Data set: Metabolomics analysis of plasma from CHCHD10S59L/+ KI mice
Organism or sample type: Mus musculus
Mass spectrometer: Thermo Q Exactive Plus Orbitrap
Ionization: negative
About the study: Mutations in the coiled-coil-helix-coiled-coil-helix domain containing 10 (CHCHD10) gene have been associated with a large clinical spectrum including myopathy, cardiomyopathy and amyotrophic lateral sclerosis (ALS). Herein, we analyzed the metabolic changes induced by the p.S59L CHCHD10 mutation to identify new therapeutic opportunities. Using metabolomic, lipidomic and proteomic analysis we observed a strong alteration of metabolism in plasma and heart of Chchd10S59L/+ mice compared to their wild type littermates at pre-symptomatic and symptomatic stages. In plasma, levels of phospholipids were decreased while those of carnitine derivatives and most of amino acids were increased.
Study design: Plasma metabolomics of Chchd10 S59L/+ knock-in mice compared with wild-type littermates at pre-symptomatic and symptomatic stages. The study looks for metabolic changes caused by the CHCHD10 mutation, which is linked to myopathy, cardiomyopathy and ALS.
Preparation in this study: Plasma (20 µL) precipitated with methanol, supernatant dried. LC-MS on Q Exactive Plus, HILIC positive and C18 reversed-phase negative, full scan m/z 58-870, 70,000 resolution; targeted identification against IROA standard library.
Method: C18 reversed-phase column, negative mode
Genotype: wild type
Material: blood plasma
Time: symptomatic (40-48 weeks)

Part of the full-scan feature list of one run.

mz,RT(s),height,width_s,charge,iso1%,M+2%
528.309,799,4.2e5,5,-,-,-
555.306,799,3.9e5,7,-,-,-
578.303,799,3.4e5,7,-,-,-
535.386,799,2.3e5,5,-,-,-
256.156,800,3.6e5,11,-,-,-
519.252,800,3.1e5,3,1,38,32
252.074,800,2.9e5,14,-,-,-
694.290,800,6.3e5,11,-,-,-
556.300,800,3.8e5,6,1,31,-
157.011,800,2.3e5,17,-,-,-
650.278,801,6.8e5,9,-,-,-
554.303,801,1.1e6,9,-,-,-
636.262,801,6.3e5,10,1,53,-
118.926,801,3.1e5,2,-,-,-
674.278,801,2.0e5,7,1,57,-
437.291,801,4.4e5,3,1,35,-
224.129,801,3.4e5,10,-,-,-
415.271,801,3.0e5,3,-,-,-
769.298,801,2.8e5,16,1,27,-
100.925,801,2.8e5,6,-,-,-
622.291,801,2.3e5,12,-,-,-
149.027,801,1.9e5,2,-,-,-
535.292,801,1.1e6,4,1,41,10
651.280,802,3.0e5,6,-,-,-
695.293,802,2.1e5,10,-,-,-
303.233,802,1.9e5,5,-,-,-
505.314,802,3.8e5,8,-,-,-
412.307,802,2.3e5,2,-,-,-
115.907,802,1.9e5,4,-,-,-
297.244,803,1.0e6,5,1,22,-
488.296,803,5.7e5,4,-,-,-
480.310,803,3.9e5,7,1,35,-
506.334,803,3.2e5,4,1,31,-
118.926,803,3.1e5,3,-,-,-
279.233,803,2.7e5,8,-,-,-
702.313,803,2.0e5,10,-,-,-
441.286,803,1.9e5,10,-,-,-
555.279,803,1.8e5,3,-,-,-
762.278,803,3.5e5,14,1,40,-
115.932,803,1.7e5,4,-,-,-
365.231,803,1.8e5,5,-,-,-
530.303,804,2.5e5,6,-,-,-
387.157,804,3.2e5,3,1,28,-
768.295,805,6.7e5,16,-,-,-
369.244,805,1.7e5,3,-,-,-
463.292,806,1.1e6,3,1,30,-
117.918,806,1.1e6,2,-,-,-
114.933,806,6.3e5,3,-,-,-
738.422,806,2.8e5,6,1,52,-
836.282,806,2.6e5,16,-,-,-
275.202,806,2.4e5,3,-,-,-
830.265,806,1.8e5,15,-,-,-
553.335,806,3.0e5,8,1,27,-
134.894,806,2.2e5,5,-,-,-
545.276,807,6.1e5,3,-,-,-
327.255,807,7.4e5,3,1,22,-
498.291,807,5.1e5,7,-,-,-
452.279,807,9.3e5,4,1,27,5
339.216,807,7.2e5,3,1,18,-
383.292,807,2.1e5,3,-,-,-
407.203,807,1.9e5,2,-,-,-
429.286,808,1.1e6,3,1,24,4
552.332,808,9.2e5,8,-,-,-
423.276,808,2.8e5,3,-,-,-
295.228,808,2.5e5,3,1,25,-
546.280,808,2.1e5,4,-,-,-
591.351,808,2.0e5,6,-,-,-
367.190,808,2.1e5,2,-,-,-
421.297,808,5.4e5,3,1,29,-
499.294,809,1.9e5,6,-,-,-
495.382,809,2.3e5,3,1,25,-
198.931,809,3.2e5,9,-,-,-
102.956,810,4.3e5,9,-,-,-
582.882,810,3.2e5,6,-,-,-
294.954,810,2.0e5,8,-,-,-
362.941,810,1.9e5,8,-,-,-
279.128,810,1.8e5,9,-,-,-
442.257,810,3.2e5,15,-,-,-
304.914,810,3.5e5,9,-,-,-
164.927,810,2.6e5,11,-,-,-
452.924,810,5.3e5,7,1,12,-
514.894,810,3.9e5,7,1,13,-
520.911,810,2.9e5,7,-,-,-
396.891,810,2.6e5,9,-,-,-
328.904,810,2.3e5,9,-,-,-
384.936,811,9.4e5,8,-,-,-
446.907,811,6.7e5,7,-,-,-
118.926,811,4.2e5,11,-,-,-
184.915,811,3.2e5,6,-,-,-
588.898,811,2.2e5,7,-,-,-
372.902,811,2.2e5,6,-,-,-
509.241,811,1.9e5,6,-,-,-
100.925,811,4.1e5,17,-,-,-
337.239,811,1.8e5,2,-,-,-
281.143,811,1.7e5,10,-,-,-
488.324,812,3.2e5,4,1,37,-
379.157,812,2.5e5,6,-,-,-
650.869,812,1.7e5,7,-,-,-
114.933,812,7.1e5,5,-,-,-
440.890,812,1.8e5,9,-,-,-
